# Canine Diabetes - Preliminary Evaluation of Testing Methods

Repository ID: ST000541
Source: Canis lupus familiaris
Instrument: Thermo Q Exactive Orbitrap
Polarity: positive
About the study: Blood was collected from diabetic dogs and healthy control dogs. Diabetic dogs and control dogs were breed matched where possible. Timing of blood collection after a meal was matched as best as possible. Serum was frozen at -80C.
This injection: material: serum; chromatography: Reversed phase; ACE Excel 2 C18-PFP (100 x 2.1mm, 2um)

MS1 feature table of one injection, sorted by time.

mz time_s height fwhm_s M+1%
89.507 662 8.6e5 1 -
89.008 662 1.8e5 3 -
89.507 663 8.6e5 3 -
82.022 663 4.7e5 8 -
83.517 663 2.0e5 3 -
405.284 663 5.7e5 4 -
92.522 663 2.5e5 2 -
205.614 664 9.4e5 2 20
348.274 664 3.6e5 2 25
213.600 664 1.6e5 2 -
226.127 664 1.3e6 2 23
192.138 664 1.0e6 2 13
313.236 664 9.3e5 2 18
295.226 664 7.0e5 2 20
185.117 664 1.9e5 3 -
427.266 664 1.3e6 3 25
327.141 664 3.6e5 3 15
222.119 664 2.5e5 4 -
195.174 665 2.9e5 2 12
97.076 665 2.2e5 123 -
89.008 665 2.1e5 3 -
616.462 665 1.8e5 6 35
89.507 666 8.0e5 1 -
82.537 666 2.8e5 3 -
89.507 667 8.4e5 2 -
91.504 667 3.2e5 7 -
90.507 667 8.3e5 16 -
92.522 667 2.6e5 5 -
84.064 668 3.8e5 13 -
79.018 668 1.7e5 4 -
89.008 668 1.9e5 1 -
89.507 668 9.2e5 9 -
253.081 668 6.5e5 2 12
209.092 668 3.1e5 2 12
265.150 668 6.5e5 2 35
95.044 668 2.8e5 19 -
82.537 668 2.6e5 2 -
391.283 669 4.1e5 2 28
89.008 669 2.0e5 2 -
181.040 669 2.0e5 3 27
79.018 670 1.5e5 2 -
134.045 670 5.3e5 2 -
88.076 670 2.5e5 261 -
157.122 670 2.1e5 6 -
456.353 670 1.6e5 9 28
90.507 670 9.7e5 3 -
70.012 670 5.9e5 10 -
196.096 670 5.3e5 2 10
91.504 670 3.7e5 6 -
83.517 670 1.8e5 3 -
82.022 670 4.6e5 4 -
82.537 670 2.6e5 2 -
89.008 671 2.2e5 3 -
155.106 671 2.3e5 4 -
82.022 673 4.2e5 2 -
166.097 673 1.9e5 82 -
83.517 673 1.8e5 3 -
79.018 673 1.7e5 6 -
82.537 673 2.6e5 1 -
89.008 673 2.4e5 3 -
412.326 673 1.7e5 7 25
92.522 674 2.7e5 12 -
245.117 674 2.3e5 2 20
82.022 674 4.4e5 2 -
90.507 675 9.0e5 4 -
215.164 675 3.6e5 3 16
197.153 676 1.6e5 4 -
82.022 677 4.2e5 2 -
90.507 677 1.0e6 5 -
268.188 677 4.6e5 16 18
89.008 677 2.5e5 1 -
134.045 678 5.2e5 2 5
82.537 678 2.6e5 3 -
193.158 678 1.8e5 17 -
84.064 678 3.7e5 1 -
89.507 678 8.7e5 2 -
89.008 679 2.5e5 1 -
91.504 679 3.9e5 5 -
82.022 679 4.8e5 2 -
174.601 679 3.7e5 13 23
89.507 679 8.1e5 1 -
251.181 680 1.2e6 14 -
102.063 680 1.6e5 2 -
70.012 680 5.2e5 6 -
82.537 681 2.5e5 60 -
90.507 681 1.0e6 8 -
266.151 681 2.0e5 14 -
89.507 681 8.2e5 1 -
225.196 681 4.0e5 2 17
89.008 681 2.4e5 2 -
82.022 681 4.2e5 4 -
211.169 681 2.4e5 18 -
89.507 683 8.3e5 1 -
331.247 683 2.2e5 3 18
99.014 683 1.6e5 11 -
91.504 683 3.9e5 6 -
89.008 683 2.4e5 1 -
229.122 683 6.9e5 2 16
83.517 683 1.5e5 2 -
89.008 684 2.0e5 1 -
102.008 684 1.9e5 3 -
273.253 684 3.3e5 10 13
259.237 684 2.1e5 11 -
156.071 685 1.6e5 2 -
164.060 685 7.8e5 2 16
173.046 685 3.8e5 2 -
207.054 685 2.7e5 2 -
345.111 685 1.8e5 2 12
174.044 685 1.6e5 2 -
350.090 685 1.5e5 2 -
186.055 685 5.5e5 2 21
229.049 685 5.2e5 2 27
310.102 685 3.0e5 2 20
103.054 685 2.8e5 2 -
151.035 685 2.5e5 34 -
386.138 685 2.4e5 2 23
131.049 685 2.3e5 2 -
144.048 685 2.1e5 2 -
144.563 685 1.8e5 2 -
575.233 685 1.7e5 2 42
569.216 685 1.7e5 2 45
154.033 685 7.7e5 2 13
249.562 685 3.2e5 2 23
151.533 685 3.1e5 2 22
145.530 685 3.0e5 2 -
149.059 685 3.0e5 2 -
167.083 685 2.8e5 2 -
152.533 685 2.8e5 2 -
376.201 685 2.4e5 3 -
89.008 685 2.1e5 2 -
257.080 685 2.0e5 2 -
172.046 686 2.6e5 2 23
171.138 686 2.0e5 4 -
74.060 686 9.5e5 269 -
248.554 686 2.6e5 2 -
301.074 686 3.8e5 2 22
471.339 686 1.8e5 8 -
231.076 687 1.0e6 2 13
79.018 687 1.7e5 9 -
146.060 687 3.8e5 3 -
132.080 687 2.9e5 2 -
173.036 687 2.6e5 2 -
187.086 687 2.3e5 2 -
142.539 687 2.3e5 2 -
304.141 687 2.0e5 2 -
151.544 687 2.0e5 2 -
170.540 687 1.8e5 2 -
192.551 687 1.7e5 2 22
150.525 687 1.7e5 2 -
172.038 687 6.8e5 2 18
173.539 687 4.4e5 2 -
350.206 687 2.7e5 2 27
183.565 687 2.6e5 2 22
336.191 687 2.6e5 2 19
246.065 687 2.2e5 2 24
118.065 687 1.7e5 3 -
402.095 687 1.6e5 2 -
171.038 687 4.9e5 2 19
328.060 687 4.4e5 2 17
268.060 687 3.5e5 2 -
147.068 687 2.6e5 2 -
384.122 687 2.4e5 2 23
89.008 687 2.0e5 2 -
151.525 687 2.2e5 2 -
89.507 688 7.9e5 1 -
91.504 688 4.4e5 4 -
172.169 688 3.5e5 2 -
424.326 688 2.9e5 5 22
558.421 689 1.9e5 9 -
70.012 689 4.9e5 19 -
91.504 689 4.5e5 2 -
82.022 689 3.7e5 6 -
89.507 690 8.8e5 3 -
102.006 690 2.4e5 11 -
343.295 690 3.4e5 2 22
251.127 690 1.8e5 2 16
89.008 691 2.3e5 3 -
261.148 691 3.4e5 2 19
278.151 691 2.4e5 3 -
151.075 691 3.1e5 4 10
277.143 691 1.8e5 2 -
91.504 691 4.3e5 2 -
449.326 692 1.8e5 9 -
427.313 692 2.2e5 9 47
89.507 693 8.2e5 1 -
89.008 693 2.5e5 2 -
102.062 693 2.1e5 3 -
169.158 693 3.0e5 4 13
514.394 693 2.3e5 7 -
82.022 694 4.0e5 3 -
73.065 694 2.1e5 1 -
193.973 694 1.6e5 49 -
392.227 694 1.6e5 2 23
89.507 695 8.9e5 1 -
73.065 695 8.8e5 1 5
83.517 695 1.6e5 5 -
311.218 696 2.9e5 2 19
184.609 696 2.1e5 2 -
289.237 696 1.2e6 2 19
145.122 696 1.1e6 2 9
